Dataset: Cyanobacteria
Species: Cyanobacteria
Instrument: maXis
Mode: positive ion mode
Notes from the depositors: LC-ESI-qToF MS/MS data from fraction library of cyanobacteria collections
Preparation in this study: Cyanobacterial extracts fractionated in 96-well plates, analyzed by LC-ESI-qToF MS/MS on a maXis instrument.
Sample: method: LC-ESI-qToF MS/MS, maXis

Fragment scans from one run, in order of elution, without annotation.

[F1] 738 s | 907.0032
moz:158.9628 height:10;
moz:226.9515 height:100;
moz:362.9238 height:33;
moz:430.9116 height:19;
moz:477.2700 height:12;
moz:498.8918 height:18;
moz:504.2471 height:13;
moz:531.2338 height:20;
moz:532.2330 height:14;
moz:560.2319 height:11;
moz:566.8815 height:15;
moz:591.2626 height:44;
moz:592.2617 height:48;
moz:593.2692 height:14;
moz:634.8730 height:17;
moz:702.8619 height:26;
moz:770.8443 height:19;
moz:852.5081 height:16;
moz:853.5402 height:13;
moz:902.5430 height:24;
moz:903.5606 height:67;
moz:904.5662 height:36

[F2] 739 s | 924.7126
moz:158.9641 height:61;
moz:209.0435 height:32;
moz:226.9476 height:100;
moz:242.9330 height:29;
moz:265.9638 height:28;
moz:270.9759 height:26;
moz:362.9223 height:48;
moz:379.9136 height:28;
moz:430.8993 height:27;
moz:492.9086 height:30;
moz:494.5712 height:24;
moz:539.2336 height:28;
moz:630.4820 height:29;
moz:651.8337 height:25;
moz:660.8156 height:30;
moz:681.2833 height:28;
moz:857.6865 height:33;
moz:859.5655 height:50;
moz:864.5079 height:35;
moz:865.5297 height:26;
moz:922.0174 height:66;
moz:923.0273 height:52

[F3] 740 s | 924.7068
moz:226.8356 height:20;
moz:226.9505 height:100;
moz:257.0848 height:22;
moz:269.2500 height:20;
moz:362.9301 height:62;
moz:366.9189 height:24;
moz:378.9651 height:24;
moz:430.9051 height:35;
moz:432.9164 height:22;
moz:448.8969 height:26;
moz:459.9462 height:25;
moz:494.5613 height:50;
moz:495.5722 height:34;
moz:500.2304 height:21;
moz:634.8732 height:34;
moz:864.5084 height:36;
moz:880.5635 height:24;
moz:893.5121 height:21;
moz:905.5268 height:23;
moz:921.5572 height:24;
moz:922.0174 height:27;
moz:922.9999 height:30

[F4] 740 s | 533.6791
moz:129.9864 height:22;
moz:147.0867 height:14;
moz:157.0798 height:17;
moz:158.9669 height:32;
moz:226.9502 height:100;
moz:243.9406 height:14;
moz:256.2719 height:14;
moz:265.9651 height:33;
moz:281.0688 height:16;
moz:283.3117 height:14;
moz:284.2929 height:57;
moz:285.2903 height:18;
moz:290.7952 height:14;
moz:292.9167 height:16;
moz:367.1057 height:15;
moz:453.7920 height:15;
moz:455.3207 height:14;
moz:503.0989 height:16;
moz:530.3177 height:14;
moz:530.5422 height:14;
moz:530.5789 height:16;
moz:531.3570 height:17

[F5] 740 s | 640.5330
moz:108.0773 height:26;
moz:175.9520 height:28;
moz:197.9720 height:24;
moz:226.9487 height:46;
moz:283.2635 height:28;
moz:305.9796 height:24;
moz:311.2888 height:24;
moz:362.9296 height:26;
moz:393.2076 height:24;
moz:430.9066 height:57;
moz:447.9068 height:25;
moz:504.9142 height:23;
moz:569.3094 height:26;
moz:570.3188 height:39;
moz:571.3170 height:24;
moz:594.9125 height:26;
moz:600.8336 height:28;
moz:637.5380 height:51;
moz:637.6688 height:35;
moz:638.5469 height:100;
moz:638.6288 height:27;
moz:638.8853 height:26

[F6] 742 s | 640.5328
moz:122.0970 height:40;
moz:158.9610 height:23;
moz:188.0737 height:22;
moz:226.9557 height:20;
moz:228.9628 height:20;
moz:271.3311 height:21;
moz:283.2563 height:37;
moz:415.4602 height:21;
moz:419.2406 height:21;
moz:440.9319 height:21;
moz:507.4490 height:21;
moz:533.7288 height:21;
moz:556.2472 height:21;
moz:576.5329 height:46;
moz:605.8885 height:20;
moz:637.5413 height:100;
moz:638.2329 height:20;
moz:638.4013 height:20;
moz:638.5353 height:29;
moz:638.7256 height:20;
moz:638.8262 height:20;
moz:638.9570 height:20

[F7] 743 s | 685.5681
moz:145.9599 height:8;
moz:158.9656 height:14;
moz:215.0832 height:8;
moz:243.1123 height:8;
moz:265.1850 height:8;
moz:271.0757 height:15;
moz:286.1766 height:9;
moz:352.9158 height:8;
moz:357.9764 height:9;
moz:362.9200 height:11;
moz:380.9210 height:8;
moz:399.2211 height:9;
moz:417.3690 height:8;
moz:497.5387 height:8;
moz:498.9124 height:9;
moz:566.8922 height:12;
moz:608.8756 height:8;
moz:634.8933 height:8;
moz:682.2485 height:8;
moz:682.5676 height:12;
moz:683.4362 height:100;
moz:683.5939 height:16

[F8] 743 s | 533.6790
moz:129.9877 height:51;
moz:202.0812 height:41;
moz:226.9530 height:100;
moz:228.9600 height:38;
moz:265.9601 height:42;
moz:266.9994 height:40;
moz:271.1544 height:35;
moz:281.0494 height:76;
moz:284.2951 height:99;
moz:294.9372 height:42;
moz:299.0643 height:56;
moz:312.3304 height:36;
moz:401.9411 height:36;
moz:415.0389 height:64;
moz:416.0355 height:47;
moz:444.3610 height:53;
moz:464.2806 height:38;
moz:503.1066 height:46;
moz:519.1401 height:76;
moz:520.1525 height:82;
moz:531.3412 height:76;
moz:531.3823 height:41

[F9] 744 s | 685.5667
moz:135.0028 height:6;
moz:159.9641 height:6;
moz:209.0378 height:11;
moz:217.1253 height:7;
moz:226.9542 height:9;
moz:257.0924 height:8;
moz:273.0257 height:6;
moz:300.9965 height:6;
moz:356.0746 height:6;
moz:361.8198 height:7;
moz:494.5970 height:6;
moz:494.7917 height:6;
moz:497.2778 height:6;
moz:540.8284 height:6;
moz:566.9124 height:7;
moz:607.5469 height:6;
moz:615.3618 height:6;
moz:626.9546 height:6;
moz:682.5653 height:11;
moz:683.2116 height:6;
moz:683.4338 height:100;
moz:683.5605 height:7

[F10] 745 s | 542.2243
moz:135.0074 height:37;
moz:158.9633 height:47;
moz:175.0592 height:41;
moz:225.0302 height:37;
moz:226.9524 height:39;
moz:270.9848 height:65;
moz:284.3053 height:42;
moz:286.3185 height:43;
moz:289.0860 height:39;
moz:336.9337 height:46;
moz:343.3161 height:45;
moz:373.1559 height:39;
moz:375.1958 height:36;
moz:404.9473 height:47;
moz:405.1316 height:48;
moz:494.5330 height:43;
moz:507.3004 height:43;
moz:523.1324 height:37;
moz:523.2781 height:44;
moz:539.3201 height:100;
moz:539.5934 height:64;
moz:540.5358 height:53

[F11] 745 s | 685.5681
moz:226.9549 height:18;
moz:265.9575 height:13;
moz:335.1247 height:22;
moz:341.0259 height:15;
moz:429.0857 height:13;
moz:664.4492 height:17;
moz:682.4335 height:17;
moz:683.4337 height:100

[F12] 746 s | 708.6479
moz:226.9521 height:10;
moz:362.9262 height:3;
moz:372.0526 height:3;
moz:383.1358 height:5;
moz:439.2032 height:31;
moz:440.2041 height:9;
moz:495.2657 height:100;
moz:496.2693 height:35;
moz:497.2758 height:10;
moz:551.3291 height:66;
moz:552.3340 height:17;
moz:553.3340 height:9;
moz:607.3864 height:19;
moz:608.3901 height:9;
moz:648.4329 height:4;
moz:663.4542 height:66;
moz:664.4590 height:33;
moz:665.4608 height:13;
moz:666.4576 height:4;
moz:698.6652 height:4;
moz:705.1300 height:4;
moz:706.4384 height:3

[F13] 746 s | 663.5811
moz:158.9642 height:30;
moz:205.1105 height:12;
moz:226.9499 height:38;
moz:283.2554 height:11;
moz:307.1195 height:12;
moz:327.0738 height:18;
moz:362.9219 height:21;
moz:383.1372 height:37;
moz:430.9177 height:32;
moz:439.2023 height:91;
moz:440.2099 height:14;
moz:441.2372 height:11;
moz:495.2668 height:100;
moz:496.2678 height:54;
moz:497.2596 height:11;
moz:498.9143 height:12;
moz:551.3223 height:14;
moz:552.3218 height:12;
moz:552.9252 height:11;
moz:607.3828 height:18;
moz:661.3859 height:13;
moz:661.4586 height:14

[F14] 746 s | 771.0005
moz:91.0349 height:9;
moz:108.0806 height:100;
moz:109.0832 height:16;
moz:158.9606 height:20;
moz:226.9521 height:82;
moz:294.9377 height:9;
moz:362.9237 height:32;
moz:430.9114 height:21;
moz:430.9655 height:6;
moz:431.9227 height:7;
moz:438.2704 height:6;
moz:441.2596 height:17;
moz:441.7698 height:8;
moz:469.9247 height:9;
moz:498.9007 height:35;
moz:499.9202 height:7;
moz:566.8887 height:22;
moz:634.8825 height:31;
moz:635.8859 height:10;
moz:663.4611 height:10;
moz:664.4609 height:9;
moz:702.8699 height:14

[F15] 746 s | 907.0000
moz:158.9615 height:17;
moz:226.9509 height:100;
moz:227.9644 height:22;
moz:243.0774 height:13;
moz:245.0984 height:19;
moz:245.1319 height:12;
moz:265.9615 height:12;
moz:294.9365 height:20;
moz:362.9254 height:22;
moz:430.9164 height:31;
moz:469.9287 height:14;
moz:471.3383 height:13;
moz:498.9069 height:17;
moz:559.2286 height:17;
moz:566.9068 height:22;
moz:567.9105 height:11;
moz:634.8800 height:31;
moz:685.4374 height:13;
moz:702.8548 height:18;
moz:770.8466 height:34;
moz:838.8451 height:14;
moz:903.5649 height:16

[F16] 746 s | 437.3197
moz:221.2667 height:46;
moz:221.9717 height:41;
moz:226.9482 height:100;
moz:253.0686 height:64;
moz:280.7560 height:43;
moz:300.9723 height:53;
moz:320.8576 height:54;
moz:367.0799 height:43;
moz:371.1704 height:89;
moz:373.1588 height:45;
moz:434.2433 height:46;
moz:434.2870 height:47;
moz:435.2600 height:44;
moz:435.3096 height:46;
moz:435.3386 height:56

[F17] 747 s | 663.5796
moz:125.1013 height:12;
moz:226.9492 height:33;
moz:252.8726 height:14;
moz:307.1064 height:19;
moz:362.9253 height:24;
moz:383.1397 height:20;
moz:384.1546 height:16;
moz:430.9193 height:19;
moz:439.2020 height:49;
moz:440.2007 height:19;
moz:495.2621 height:100;
moz:496.2693 height:15;
moz:497.2615 height:14;
moz:551.3256 height:20;
moz:552.3296 height:38;
moz:593.8500 height:14;
moz:607.3979 height:39;
moz:608.3845 height:14;
moz:648.6187 height:13;
moz:660.3673 height:12;
moz:661.4532 height:19;
moz:661.4866 height:14

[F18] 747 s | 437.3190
moz:134.9998 height:71;
moz:173.0816 height:80;
moz:184.8920 height:57;
moz:188.9940 height:66;
moz:211.0714 height:66;
moz:231.1019 height:84;
moz:234.9655 height:80;
moz:252.8780 height:64;
moz:298.9616 height:70;
moz:320.8639 height:70;
moz:321.8711 height:77;
moz:333.1379 height:71;
moz:362.2798 height:96;
moz:371.1710 height:48;
moz:375.2093 height:68;
moz:406.2236 height:100;
moz:429.8746 height:63;
moz:434.2338 height:66

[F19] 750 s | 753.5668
moz:94.0455 height:8;
moz:94.0626 height:28;
moz:158.9642 height:10;
moz:226.9494 height:38;
moz:338.1577 height:8;
moz:401.9399 height:14;
moz:419.2479 height:13;
moz:419.7540 height:8;
moz:424.2691 height:15;
moz:450.8425 height:9;
moz:548.3434 height:8;
moz:566.8798 height:8;
moz:684.4325 height:16;
moz:685.4341 height:100;
moz:686.4359 height:55;
moz:686.5566 height:8;
moz:687.4437 height:8;
moz:687.5319 height:8;
moz:711.3852 height:11;
moz:718.4615 height:8;
moz:726.4518 height:8;
moz:751.4788 height:12

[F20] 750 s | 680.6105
moz:223.9589 height:6;
moz:226.9497 height:14;
moz:383.1388 height:11;
moz:419.9775 height:6;
moz:428.2714 height:7;
moz:439.2013 height:16;
moz:440.2027 height:10;
moz:441.2027 height:8;
moz:469.3564 height:6;
moz:495.2626 height:61;
moz:496.2697 height:42;
moz:551.3252 height:40;
moz:552.3249 height:8;
moz:607.3939 height:9;
moz:613.3347 height:11;
moz:657.7776 height:7;
moz:663.4500 height:100;
moz:664.4535 height:56;
moz:665.4526 height:18;
moz:676.6398 height:8;
moz:677.4211 height:7;
moz:678.4782 height:14

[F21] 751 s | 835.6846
moz:158.9631 height:15;
moz:158.9909 height:6;
moz:173.0785 height:100;
moz:176.1421 height:9;
moz:226.9504 height:70;
moz:294.9365 height:8;
moz:361.8635 height:6;
moz:362.6891 height:6;
moz:362.9246 height:15;
moz:430.9128 height:13;
moz:450.2301 height:6;
moz:466.3223 height:6;
moz:498.8950 height:12;
moz:524.3457 height:6;
moz:566.8858 height:32;
moz:567.8806 height:8;
moz:634.8697 height:20;
moz:637.5281 height:6;
moz:702.8588 height:26;
moz:702.9618 height:6;
moz:771.4775 height:8;
moz:832.6757 height:6

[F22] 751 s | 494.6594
moz:77.9622 height:1;
moz:90.9941 height:1;
moz:138.0113 height:1;
moz:158.9932 height:2;
moz:173.1150 height:1;
moz:226.9952 height:12;
moz:271.0387 height:1;
moz:276.8354 height:1;
moz:280.1963 height:1;
moz:294.9908 height:1;
moz:354.2026 height:1;
moz:354.8696 height:1;
moz:362.9933 height:2;
moz:399.8657 height:1;
moz:430.9992 height:2;
moz:455.3994 height:2;
moz:455.5260 height:1;
moz:463.3750 height:1;
moz:489.2632 height:1;
moz:492.3469 height:1;
moz:492.6560 height:1;
moz:494.6602 height:100
